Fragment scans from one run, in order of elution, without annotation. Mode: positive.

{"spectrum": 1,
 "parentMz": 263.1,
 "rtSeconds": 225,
 "data": [[263.1, 100], [235.1, 14], [132.0, 11], [234.1, 10], [261.1, 9], [184.0, 9], [206.1, 9], [263.1, 9], [242.1, 8], [253.1, 7], [134.9, 6], [180.9, 6], [219.1, 6], [184.9, 6]]}

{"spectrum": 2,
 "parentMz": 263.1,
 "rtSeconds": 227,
 "data": [[263.1, 100], [235.1, 12], [261.1, 9], [263.1, 8], [220.1, 6], [219.1, 5], [200.0, 5], [212.9, 5], [210.1, 4], [180.1, 4], [237.9, 4], [120.0, 4], [234.1, 4], [222.1, 4]]}

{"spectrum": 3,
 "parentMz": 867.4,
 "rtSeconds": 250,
 "data": [[453.2, 100], [454.2, 48], [455.2, 22], [698.3, 8], [831.7, 7], [641.1, 7], [816.7, 7], [563.8, 6], [456.2, 6], [648.5, 6], [437.2, 6], [453.1, 6], [679.7, 6], [733.3, 6]]}

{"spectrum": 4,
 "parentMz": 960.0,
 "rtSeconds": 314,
 "data": [[960.0, 100], [733.7, 10], [758.6, 9], [883.6, 9], [883.5, 9], [717.2, 8], [778.7, 8], [744.2, 8], [791.6, 8], [883.3, 8], [621.5, 7], [896.7, 7], [684.7, 7], [828.8, 7]]}

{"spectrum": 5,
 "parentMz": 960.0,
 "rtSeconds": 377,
 "data": [[960.0, 100], [882.6, 13], [883.7, 13], [317.2, 12], [868.0, 11], [854.2, 11], [211.9, 10], [657.7, 10], [807.3, 9], [886.4, 9], [864.9, 9], [859.2, 8], [832.4, 8], [893.6, 8]]}

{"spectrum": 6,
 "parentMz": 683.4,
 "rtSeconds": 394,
 "data": [[683.4, 100], [293.2, 6], [227.0, 4], [373.9, 4], [220.6, 4], [579.7, 4], [621.2, 4], [508.3, 4], [262.1, 4], [488.8, 4], [552.3, 4], [530.8, 4], [559.4, 4], [404.3, 4]]}

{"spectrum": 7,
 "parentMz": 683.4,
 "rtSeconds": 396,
 "data": [[683.4, 100], [413.3, 5], [189.1, 5], [406.8, 5], [574.8, 5], [642.0, 5], [183.1, 4], [460.8, 4], [476.8, 4], [665.7, 4], [486.9, 4], [456.0, 4], [455.0, 4], [521.8, 4]]}

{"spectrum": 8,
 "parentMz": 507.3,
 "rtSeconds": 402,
 "data": [[507.3, 100], [421.2, 11], [215.1, 9], [342.8, 8], [504.3, 8], [200.1, 8], [339.2, 8], [352.9, 8], [202.1, 7], [232.9, 7], [365.1, 7], [382.2, 7], [385.2, 7], [432.8, 7]]}

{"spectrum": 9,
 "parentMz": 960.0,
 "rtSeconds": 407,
 "data": [[960.0, 100], [564.8, 10], [824.2, 10], [832.1, 9], [664.2, 9], [653.3, 8], [818.6, 8], [865.6, 8], [644.8, 7], [784.7, 7], [941.7, 7], [693.9, 7], [887.1, 7], [865.7, 6]]}

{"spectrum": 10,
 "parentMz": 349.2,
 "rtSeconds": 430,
 "data": [[349.2, 100], [302.9, 11], [235.1, 7], [288.5, 7], [230.9, 7], [267.9, 7], [239.1, 6], [140.2, 6], [329.1, 6], [284.9, 5], [148.1, 5], [346.1, 5], [225.1, 5], [335.2, 5]]}

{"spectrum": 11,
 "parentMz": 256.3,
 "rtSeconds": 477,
 "data": [[256.3, 100], [186.0, 6], [221.1, 6], [178.9, 6], [111.1, 6], [215.0, 6], [234.9, 5], [229.0, 5], [107.1, 5], [237.9, 5], [149.1, 5], [243.4, 4], [167.9, 4], [236.9, 4]]}

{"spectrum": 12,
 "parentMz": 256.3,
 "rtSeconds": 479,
 "data": [[256.3, 100], [254.2, 8], [135.1, 8], [213.3, 8], [253.0, 7], [149.1, 7], [179.1, 7], [187.0, 7], [243.7, 6], [102.2, 6], [129.0, 6], [235.0, 6], [101.8, 6], [208.0, 5]]}

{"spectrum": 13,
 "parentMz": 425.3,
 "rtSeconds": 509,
 "data": [[425.3, 100], [220.9, 9], [222.9, 7], [380.9, 7], [270.9, 6], [296.3, 6], [422.2, 6], [384.3, 5], [288.9, 5], [422.6, 5], [319.8, 5], [400.9, 5], [425.4, 5], [119.5, 5]]}

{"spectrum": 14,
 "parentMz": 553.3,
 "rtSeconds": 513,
 "data": [[553.3, 100], [227.0, 14], [235.1, 10], [332.9, 10], [418.9, 9], [517.0, 9], [380.4, 9], [394.3, 8], [429.0, 8], [419.2, 8], [551.6, 8], [241.1, 8], [425.8, 8], [553.4, 8]]}

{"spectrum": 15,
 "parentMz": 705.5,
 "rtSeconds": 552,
 "data": [[705.5, 100], [159.0, 11], [703.4, 8], [362.9, 7], [703.0, 7], [362.7, 7], [296.9, 6], [423.4, 6], [350.2, 6], [631.8, 6], [703.5, 5], [295.1, 5], [341.2, 5], [397.2, 5]]}

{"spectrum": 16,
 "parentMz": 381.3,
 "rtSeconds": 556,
 "data": [[381.3, 100], [340.2, 7], [159.0, 7], [194.9, 6], [145.9, 6], [369.8, 6], [231.4, 6], [290.5, 6], [313.2, 6], [242.9, 6], [243.9, 6], [109.1, 5], [322.9, 5], [347.7, 5]]}

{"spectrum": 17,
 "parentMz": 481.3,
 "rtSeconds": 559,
 "data": [[448.3, 100], [481.3, 77], [449.3, 46], [450.3, 28], [443.3, 18], [407.2, 14], [481.5, 10], [288.9, 10], [294.2, 9], [448.3, 8], [323.2, 7], [481.7, 7], [369.2, 7], [133.1, 7]]}

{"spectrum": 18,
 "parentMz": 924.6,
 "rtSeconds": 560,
 "data": [[922.0, 100], [481.3, 51], [923.0, 18], [448.3, 13], [482.3, 12], [566.0, 11], [714.9, 10], [232.6, 10], [339.2, 10], [791.0, 10], [227.0, 10], [669.2, 9], [582.5, 8], [481.3, 8]]}

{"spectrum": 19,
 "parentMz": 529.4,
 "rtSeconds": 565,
 "data": [[529.4, 100], [526.8, 4], [294.9, 4], [519.3, 4], [424.9, 4], [485.2, 4], [362.9, 4], [527.4, 4], [443.9, 3], [526.5, 3], [529.6, 3], [439.8, 3], [465.0, 3], [495.3, 3]]}

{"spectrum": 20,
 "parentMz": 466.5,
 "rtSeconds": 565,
 "data": [[466.5, 100], [159.0, 9], [336.8, 9], [242.3, 7], [466.6, 7], [466.7, 7], [423.3, 7], [450.3, 6], [247.1, 6], [392.2, 6], [460.8, 6], [400.8, 6], [464.3, 6], [464.1, 5]]}

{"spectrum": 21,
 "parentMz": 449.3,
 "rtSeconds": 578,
 "data": [[449.3, 100], [393.2, 63], [392.2, 54], [394.2, 21], [227.0, 18], [337.2, 16], [377.2, 15], [411.2, 14], [411.9, 11], [159.0, 10], [338.2, 10], [339.2, 10], [200.9, 10], [347.2, 9]]}

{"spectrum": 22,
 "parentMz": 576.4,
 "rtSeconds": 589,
 "data": [[576.4, 100], [576.5, 12], [511.3, 11], [559.8, 10], [157.1, 8], [573.9, 8], [443.9, 7], [159.0, 7], [346.8, 7], [528.9, 6], [460.8, 6], [574.9, 6], [374.9, 6], [439.1, 6]]}

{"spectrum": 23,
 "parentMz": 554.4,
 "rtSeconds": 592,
 "data": [[554.4, 100], [529.0, 10], [543.4, 9], [272.2, 8], [254.1, 7], [420.9, 7], [534.9, 7], [243.1, 7], [554.2, 7], [288.9, 6], [226.9, 6], [543.9, 6], [455.1, 5], [139.0, 5]]}

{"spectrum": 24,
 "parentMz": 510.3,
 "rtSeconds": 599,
 "data": [[510.3, 100], [508.6, 36], [499.4, 22], [508.5, 19], [318.8, 14], [306.9, 11], [336.3, 10], [102.1, 10], [510.6, 9], [510.6, 9], [510.5, 9], [240.9, 9], [510.7, 9], [169.2, 8]]}

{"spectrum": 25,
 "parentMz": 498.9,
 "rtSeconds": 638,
 "data": [[227.0, 100], [362.9, 30], [159.0, 26], [228.0, 18], [495.6, 13], [430.9, 11], [496.3, 10], [388.9, 8], [496.6, 7], [431.0, 6], [166.1, 6], [160.0, 6], [216.9, 6], [496.8, 6]]}

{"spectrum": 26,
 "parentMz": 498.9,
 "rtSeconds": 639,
 "data": [[227.0, 100], [159.0, 25], [362.9, 22], [228.0, 13], [388.8, 12], [496.6, 12], [496.3, 11], [294.9, 8], [495.6, 8], [456.8, 8], [431.9, 8], [430.9, 7], [295.9, 7], [496.8, 7]]}

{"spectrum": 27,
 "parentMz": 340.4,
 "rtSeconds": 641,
 "data": [[340.4, 100], [168.2, 9], [163.1, 9], [266.3, 8], [338.2, 8], [269.8, 8], [328.1, 7], [338.3, 7], [47.4, 6], [338.3, 6]]}

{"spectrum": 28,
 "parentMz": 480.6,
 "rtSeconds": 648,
 "data": [[480.5, 100], [441.3, 44], [442.3, 11], [194.0, 10], [254.9, 9], [200.6, 9], [244.0, 9], [274.0, 9], [258.3, 9], [230.9, 8], [320.9, 8], [385.2, 8], [439.3, 8], [171.0, 8]]}

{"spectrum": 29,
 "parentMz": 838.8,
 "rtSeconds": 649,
 "data": [[227.0, 100], [566.9, 24], [362.9, 22], [706.6, 20], [430.9, 20], [707.6, 15], [420.9, 15], [770.9, 12], [424.5, 12], [838.6, 12], [159.0, 11], [498.9, 11], [703.9, 11], [294.9, 10]]}

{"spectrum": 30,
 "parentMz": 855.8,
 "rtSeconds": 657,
 "data": [[441.3, 100], [442.3, 22], [438.5, 19], [227.0, 16], [439.5, 11], [853.5, 5], [498.9, 5], [634.9, 4], [288.2, 4], [294.9, 4], [718.6, 4], [441.4, 4], [277.1, 4], [760.8, 4]]}

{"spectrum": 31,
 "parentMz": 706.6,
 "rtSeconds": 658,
 "data": [[706.6, 100], [227.0, 37], [430.9, 31], [362.9, 21], [569.4, 17], [566.9, 9], [294.9, 9], [571.4, 8], [706.5, 7], [704.6, 7], [238.9, 7], [289.2, 7], [385.9, 6], [370.2, 6]]}

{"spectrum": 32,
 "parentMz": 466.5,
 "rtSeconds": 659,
 "data": [[466.5, 100], [270.3, 7], [229.0, 7], [242.3, 7], [397.0, 6], [466.3, 6], [208.0, 6], [330.2, 6], [293.2, 6], [466.8, 5], [419.3, 5], [381.1, 5], [423.1, 5], [160.0, 5]]}

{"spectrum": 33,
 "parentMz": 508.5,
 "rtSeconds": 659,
 "data": [[508.5, 100], [441.3, 50], [326.4, 13], [442.3, 12], [311.9, 11], [314.3, 10], [476.0, 10], [506.6, 10], [284.3, 9], [506.5, 9], [346.8, 9], [254.2, 9], [189.1, 9], [254.3, 9]]}

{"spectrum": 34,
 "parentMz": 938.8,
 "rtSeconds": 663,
 "data": [[226.9, 100], [522.6, 27], [706.6, 23], [362.9, 22], [566.9, 15], [770.8, 15], [838.8, 14], [446.7, 14], [228.0, 14], [634.9, 14], [523.6, 13], [277.2, 13], [183.0, 13], [320.9, 12]]}

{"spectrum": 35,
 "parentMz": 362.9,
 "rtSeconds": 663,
 "data": [[227.0, 100], [159.0, 39], [227.9, 8], [361.1, 8], [160.0, 6], [363.2, 6], [361.2, 6], [264.1, 6], [295.1, 5], [119.1, 5], [319.9, 5], [185.0, 5], [184.9, 5], [359.2, 5]]}

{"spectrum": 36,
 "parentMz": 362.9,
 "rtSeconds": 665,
 "data": [[227.0, 100], [159.0, 79], [361.2, 18], [363.2, 12], [360.2, 9], [148.1, 7], [124.3, 7], [228.0, 7], [328.2, 7], [337.9, 7], [106.5, 6], [361.3, 6], [360.4, 6], [227.0, 6]]}

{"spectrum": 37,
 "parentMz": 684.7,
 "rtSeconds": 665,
 "data": [[684.7, 100], [666.6, 35], [282.3, 27], [264.3, 23], [265.3, 18], [667.6, 16], [252.3, 14], [648.6, 13], [362.9, 12], [300.3, 12], [298.3, 12], [129.0, 11], [159.0, 11], [599.4, 11]]}

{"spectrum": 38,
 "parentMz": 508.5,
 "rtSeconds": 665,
 "data": [[508.5, 100], [441.3, 40], [256.3, 15], [227.0, 14], [442.3, 14], [374.9, 11], [371.2, 10], [508.4, 10], [201.0, 9], [159.0, 9], [303.2, 8], [482.9, 8], [490.5, 7], [151.0, 7]]}

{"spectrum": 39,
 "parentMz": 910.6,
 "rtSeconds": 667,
 "data": [[227.0, 100], [770.9, 15], [228.0, 13], [706.6, 12], [910.6, 12], [430.9, 12], [494.6, 10], [362.9, 9], [707.6, 9], [388.9, 9], [838.8, 9], [777.8, 9], [366.9, 9], [159.0, 8]]}

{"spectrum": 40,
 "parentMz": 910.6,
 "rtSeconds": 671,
 "data": [[227.0, 100], [634.9, 21], [430.9, 16], [494.6, 14], [566.9, 13], [907.7, 13], [159.0, 13], [495.6, 13], [707.6, 11], [718.6, 11], [362.9, 11], [910.7, 10], [338.9, 10], [608.9, 9]]}

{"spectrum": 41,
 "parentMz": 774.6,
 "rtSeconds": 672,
 "data": [[706.6, 100], [707.6, 55], [226.9, 30], [774.9, 22], [430.9, 15], [708.6, 14], [362.9, 12], [159.0, 9], [772.9, 9], [707.7, 8], [432.9, 8], [774.6, 7], [404.9, 7], [729.6, 7]]}

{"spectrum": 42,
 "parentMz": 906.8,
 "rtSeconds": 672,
 "data": [[227.0, 100], [634.9, 27], [362.9, 19], [159.0, 14], [430.9, 14], [228.0, 14], [770.8, 13], [134.1, 12], [838.8, 12], [703.9, 12], [431.9, 11], [824.7, 10], [229.0, 10], [758.8, 9]]}

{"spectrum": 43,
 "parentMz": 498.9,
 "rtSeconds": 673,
 "data": [[227.0, 100], [159.0, 18], [228.0, 12], [495.6, 11], [496.3, 11], [362.9, 10], [294.9, 8], [430.9, 8], [497.3, 6], [388.9, 6], [156.9, 5], [184.9, 5], [496.6, 5], [455.1, 4]]}

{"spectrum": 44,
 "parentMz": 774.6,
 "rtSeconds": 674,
 "data": [[706.6, 100], [707.6, 44], [227.0, 31], [708.6, 14], [362.9, 13], [159.0, 12], [569.4, 10], [728.6, 10], [702.9, 9], [772.9, 9], [446.9, 8], [566.9, 8], [105.1, 8], [472.9, 7]]}

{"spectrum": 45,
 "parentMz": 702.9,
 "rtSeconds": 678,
 "data": [[430.9, 100], [227.0, 92], [362.9, 53], [566.9, 38], [159.0, 19], [669.9, 17], [498.9, 14], [91.0, 10], [669.8, 10], [431.0, 10], [634.9, 10], [363.0, 9], [450.5, 8], [299.0, 8]]}

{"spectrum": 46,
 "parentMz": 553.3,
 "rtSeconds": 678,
 "data": [[497.3, 100], [498.3, 83], [441.2, 27], [550.6, 24], [553.6, 19], [499.3, 17], [551.6, 16], [551.4, 12], [553.4, 11], [551.5, 11], [362.9, 10], [538.3, 10], [311.3, 9], [518.3, 9]]}

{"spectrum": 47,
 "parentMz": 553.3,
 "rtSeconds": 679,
 "data": [[497.3, 100], [498.3, 38], [550.6, 11], [441.2, 8], [441.3, 8], [159.0, 8], [442.2, 7], [551.6, 7], [509.6, 6], [550.5, 6], [227.0, 5], [551.6, 5], [423.8, 4], [499.3, 4]]}

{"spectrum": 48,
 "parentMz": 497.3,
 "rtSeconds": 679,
 "data": [[494.6, 100], [227.0, 64], [495.6, 53], [362.9, 37], [159.0, 10], [242.3, 8], [294.9, 8], [285.3, 8], [228.0, 7], [258.3, 7], [442.2, 7], [497.3, 7], [497.3, 7], [452.5, 6]]}

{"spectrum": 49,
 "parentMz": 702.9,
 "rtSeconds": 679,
 "data": [[226.9, 100], [430.9, 56], [159.0, 49], [498.9, 30], [362.9, 29], [566.9, 23], [294.9, 17], [569.4, 17], [363.9, 16], [298.2, 10], [702.9, 10], [541.2, 10], [431.9, 10], [700.5, 10]]}

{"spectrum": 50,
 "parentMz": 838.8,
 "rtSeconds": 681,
 "data": [[227.0, 100], [706.6, 91], [702.9, 41], [566.9, 40], [707.6, 34], [770.8, 21], [708.6, 17], [634.9, 16], [430.9, 14], [362.9, 12], [149.6, 12], [365.0, 12], [271.0, 11], [294.9, 11]]}

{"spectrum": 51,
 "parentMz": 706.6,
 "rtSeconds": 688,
 "data": [[706.6, 100], [430.9, 42], [226.9, 36], [362.9, 18], [498.9, 18], [569.4, 16], [159.0, 13], [704.6, 11], [353.8, 10], [663.5, 10], [252.9, 9], [363.9, 8], [307.2, 8], [570.4, 7]]}

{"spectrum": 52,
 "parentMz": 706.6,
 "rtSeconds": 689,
 "data": [[706.6, 100], [227.0, 61], [430.9, 48], [159.0, 20], [362.9, 19], [702.9, 16], [495.3, 15], [431.9, 13], [634.9, 12], [498.9, 11], [499.9, 9], [290.1, 9], [336.9, 9], [704.8, 9]]}

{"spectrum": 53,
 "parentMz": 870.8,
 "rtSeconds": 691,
 "data": [[227.0, 100], [430.9, 25], [566.9, 25], [498.9, 24], [702.9, 14], [634.9, 14], [868.6, 12], [594.3, 12], [592.3, 12], [452.5, 11], [499.9, 11], [559.4, 10], [593.3, 10], [734.8, 10]]}

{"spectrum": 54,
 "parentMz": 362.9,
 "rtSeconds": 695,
 "data": [[226.9, 100], [159.0, 64], [363.2, 7], [361.2, 7], [158.6, 6], [362.7, 5], [252.9, 5], [158.6, 5], [166.5, 5], [87.7, 5], [361.1, 5], [361.2, 5], [91.0, 4], [228.0, 4]]}

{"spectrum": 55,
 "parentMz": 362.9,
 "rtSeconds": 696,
 "data": [[227.0, 100], [159.0, 64], [227.9, 12], [361.2, 11], [361.1, 9], [323.0, 9], [320.0, 9], [118.4, 7], [362.7, 7], [220.1, 7], [360.2, 7], [165.1, 6], [305.2, 6], [363.1, 6]]}

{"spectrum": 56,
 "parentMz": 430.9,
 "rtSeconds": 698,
 "data": [[227.0, 100], [228.0, 11], [159.0, 10], [431.2, 10], [428.3, 8], [294.9, 7], [297.3, 7], [227.1, 7], [428.7, 6], [431.3, 6], [429.4, 5], [362.9, 5], [247.2, 5], [428.2, 5]]}

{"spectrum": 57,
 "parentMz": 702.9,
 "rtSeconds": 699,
 "data": [[227.0, 100], [430.9, 56], [159.0, 27], [362.9, 21], [431.9, 19], [498.9, 17], [700.6, 15], [699.6, 12], [294.9, 12], [228.0, 10], [566.9, 9], [567.9, 8], [431.1, 7], [566.9, 7]]}

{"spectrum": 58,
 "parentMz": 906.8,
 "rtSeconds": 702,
 "data": [[227.0, 100], [634.9, 28], [362.9, 23], [770.8, 21], [430.9, 20], [159.0, 18], [566.9, 16], [702.9, 14], [498.9, 11], [840.5, 11], [906.8, 10], [838.9, 9], [839.5, 8], [228.0, 8]]}

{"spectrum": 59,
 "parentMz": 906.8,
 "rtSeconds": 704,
 "data": [[227.0, 100], [362.9, 30], [634.9, 30], [702.9, 27], [770.9, 26], [430.9, 19], [566.9, 19], [159.0, 18], [498.9, 15], [839.5, 14], [583.2, 11], [703.9, 10], [704.9, 10], [903.6, 9]]}

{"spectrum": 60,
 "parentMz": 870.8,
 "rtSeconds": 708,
 "data": [[227.0, 100], [159.0, 37], [294.9, 25], [498.9, 24], [702.9, 22], [566.9, 22], [593.3, 20], [362.9, 19], [634.9, 15], [764.7, 14], [430.9, 13], [329.0, 12], [534.1, 12], [782.8, 10]]}

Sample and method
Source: Cyanobacteria
Mass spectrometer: maXis
Preparation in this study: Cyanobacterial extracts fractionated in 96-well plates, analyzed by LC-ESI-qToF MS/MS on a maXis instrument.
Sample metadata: method: LC-ESI-qToF MS/MS, maXis
Dataset: Cyanobacteria
Accession: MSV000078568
